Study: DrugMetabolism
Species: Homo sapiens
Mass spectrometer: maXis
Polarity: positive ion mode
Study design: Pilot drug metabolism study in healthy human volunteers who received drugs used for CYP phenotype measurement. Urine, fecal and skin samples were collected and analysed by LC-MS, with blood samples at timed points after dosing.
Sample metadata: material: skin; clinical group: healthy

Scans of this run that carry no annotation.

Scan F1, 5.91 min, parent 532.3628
89.055 ... 32
102.064 ... 9
124.077 ... 13
133.083 ... 46
146.091 ... 8
155.097 ... 16
166.089 ... 9
177.112 ... 38
199.123 ... 16
210.115 ... 8
221.137 ... 14
395.229 ... 12
521.366 ... 13
532.358 ... 999

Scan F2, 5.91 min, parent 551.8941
89.055 ... 635
133.082 ... 999
144.072 ... 352
166.087 ... 416
177.108 ... 397
188.101 ... 354
210.115 ... 362
232.128 ... 519
277.215 ... 616
295.224 ... 611
417.238 ... 562
543.379 ... 709
543.881 ... 857
551.892 ... 936

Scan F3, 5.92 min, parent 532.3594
89.055 ... 21
133.083 ... 24
155.097 ... 15
166.087 ... 10
177.110 ... 19
199.125 ... 7
221.137 ... 8
395.228 ... 8
395.730 ... 6
521.368 ... 8
521.868 ... 11
529.883 ... 8
530.383 ... 6
532.359 ... 999

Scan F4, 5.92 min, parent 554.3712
89.056 ... 17
133.083 ... 26
144.073 ... 16
188.102 ... 13
239.236 ... 15
277.217 ... 36
295.226 ... 44
296.229 ... 12
395.734 ... 12
550.628 ... 12
551.633 ... 64
551.899 ... 21
552.637 ... 25
554.372 ... 999

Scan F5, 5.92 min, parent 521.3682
85.096 ... 212
89.055 ... 999
99.110 ... 94
133.083 ... 535
144.073 ... 406
166.089 ... 419
177.111 ... 336
188.103 ... 408
210.117 ... 342
232.128 ... 300
254.141 ... 224
377.220 ... 129
395.226 ... 362
521.370 ... 173

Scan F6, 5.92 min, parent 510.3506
80.049 ... 9
85.096 ... 8
89.054 ... 44
102.062 ... 13
124.076 ... 15
133.083 ... 53
155.096 ... 12
166.088 ... 7
177.110 ... 39
188.102 ... 7
199.126 ... 12
221.139 ... 12
499.350 ... 8
510.345 ... 999

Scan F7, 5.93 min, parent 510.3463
89.054 ... 24
133.081 ... 18
155.098 ... 12
177.111 ... 14
188.101 ... 11
199.122 ... 7
210.116 ... 7
221.138 ... 5
373.216 ... 8
427.335 ... 13
499.358 ... 9
499.850 ... 5
510.346 ... 999

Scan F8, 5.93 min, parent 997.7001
993.668 ... 5
993.747 ... 25
994.750 ... 10
995.692 ... 5
997.700 ... 999

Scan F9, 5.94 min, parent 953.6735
949.719 ... 20
950.727 ... 6
953.674 ... 999

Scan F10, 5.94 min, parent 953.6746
949.723 ... 24
950.724 ... 10
953.674 ... 999

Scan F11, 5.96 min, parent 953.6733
889.669 ... 7
949.646 ... 22
949.721 ... 21
950.642 ... 12
950.734 ... 8
951.657 ... 11
951.718 ... 6
953.675 ... 999

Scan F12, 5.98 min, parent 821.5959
817.646 ... 8
821.596 ... 999

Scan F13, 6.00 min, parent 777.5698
773.621 ... 7
777.569 ... 999

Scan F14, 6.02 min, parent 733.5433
733.543 ... 999

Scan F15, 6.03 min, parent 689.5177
689.517 ... 999

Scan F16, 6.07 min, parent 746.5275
117.088 ... 810
157.101 ... 547
175.130 ... 438
186.122 ... 808
215.145 ... 999
244.168 ... 987
273.186 ... 500
302.207 ... 501
389.252 ... 556
447.293 ... 643
505.340 ... 383
563.376 ... 487
621.420 ... 588
679.451 ... 419

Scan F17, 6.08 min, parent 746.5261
99.077 ... 645
117.088 ... 793
175.131 ... 502
186.122 ... 941
215.144 ... 999
233.173 ... 523
244.165 ... 583
273.185 ... 641
389.253 ... 453
447.289 ... 439
505.334 ... 617
563.377 ... 487
621.417 ... 458
679.457 ... 511

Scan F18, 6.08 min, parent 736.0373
99.077 ... 391
101.091 ... 270
108.083 ... 501
115.071 ... 372
117.088 ... 931
137.105 ... 792
166.125 ... 543
175.131 ... 999
195.148 ... 300
204.154 ... 670
233.175 ... 927
262.193 ... 436
291.218 ... 492
733.545 ... 364

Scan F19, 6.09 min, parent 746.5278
117.089 ... 778
157.100 ... 514
175.131 ... 703
185.114 ... 586
186.123 ... 975
215.143 ... 864
244.163 ... 999
273.186 ... 747
302.210 ... 468
389.248 ... 565
447.295 ... 814
505.335 ... 539
563.377 ... 631
679.464 ... 541

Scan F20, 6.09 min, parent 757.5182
99.077 ... 15
117.087 ... 21
186.122 ... 23
302.206 ... 19
337.104 ... 35
563.372 ... 17
679.459 ... 13
754.481 ... 21
754.552 ... 30
755.043 ... 39
755.543 ... 56
755.600 ... 36
755.986 ... 13
757.517 ... 999

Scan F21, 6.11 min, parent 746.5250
115.071 ... 446
117.088 ... 770
157.100 ... 588
157.120 ... 432
175.131 ... 982
186.123 ... 852
215.144 ... 980
233.174 ... 481
244.166 ... 999
273.186 ... 444
447.291 ... 559
505.337 ... 598
621.415 ... 402
742.994 ... 559

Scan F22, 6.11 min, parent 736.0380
99.076 ... 177
108.082 ... 414
115.073 ... 301
117.087 ... 465
137.104 ... 382
166.125 ... 426
175.131 ... 999
195.147 ... 143
204.154 ... 400
233.173 ... 472
262.197 ... 247
291.218 ... 276
349.260 ... 152
733.538 ... 180

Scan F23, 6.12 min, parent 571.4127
81.026 ... 219
115.109 ... 731
117.088 ... 210
173.151 ... 999
175.130 ... 326
185.131 ... 579
214.155 ... 831
231.195 ... 413
233.172 ... 148
243.176 ... 208
272.198 ... 168
369.259 ... 152
387.272 ... 156
569.442 ... 478

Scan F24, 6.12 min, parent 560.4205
87.040 ... 77
99.078 ... 99
101.093 ... 69
115.108 ... 463
117.088 ... 999
173.152 ... 320
174.154 ... 112
175.131 ... 401
233.176 ... 275
291.221 ... 109
447.265 ... 57
557.394 ... 74
557.439 ... 549
558.438 ... 150

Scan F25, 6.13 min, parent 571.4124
81.026 ... 562
115.107 ... 623
116.110 ... 152
117.087 ... 301
173.152 ... 999
174.152 ... 134
185.132 ... 465
214.155 ... 628
231.197 ... 300
330.240 ... 113
347.278 ... 153
429.282 ... 178
493.408 ... 100
569.438 ... 268

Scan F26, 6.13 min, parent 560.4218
101.090 ... 75
108.083 ... 73
115.107 ... 231
117.088 ... 999
118.090 ... 111
166.122 ... 64
173.150 ... 215
175.131 ... 580
176.136 ... 59
233.172 ... 419
234.181 ... 70
503.333 ... 56
557.443 ... 153
558.443 ... 103

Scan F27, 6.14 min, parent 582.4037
115.107 ... 14
173.155 ... 14
185.135 ... 18
278.222 ... 16
429.378 ... 15
558.017 ... 25
562.453 ... 14
579.335 ... 15
579.432 ... 17
579.495 ... 28
579.670 ... 25
580.439 ... 25
580.496 ... 14
582.403 ... 999

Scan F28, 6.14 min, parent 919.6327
117.088 ... 10
256.244 ... 8
283.262 ... 14
365.140 ... 7
438.344 ... 7
469.366 ... 8
898.688 ... 9
915.614 ... 12
915.661 ... 19
916.666 ... 34
917.418 ... 9
917.476 ... 8
917.682 ... 84
919.630 ... 999

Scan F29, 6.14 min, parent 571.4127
81.026 ... 436
115.107 ... 668
117.086 ... 258
173.151 ... 999
175.131 ... 145
185.133 ... 477
214.155 ... 424
231.194 ... 190
233.174 ... 215
243.179 ... 118
317.171 ... 182
487.322 ... 108
493.403 ... 96
569.441 ... 339

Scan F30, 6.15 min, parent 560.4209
99.077 ... 107
115.070 ... 87
115.108 ... 661
117.087 ... 999
173.150 ... 350
175.132 ... 506
203.163 ... 82
233.176 ... 273
234.179 ... 95
291.218 ... 77
503.326 ... 98
557.405 ... 115
557.440 ... 126
558.440 ... 95
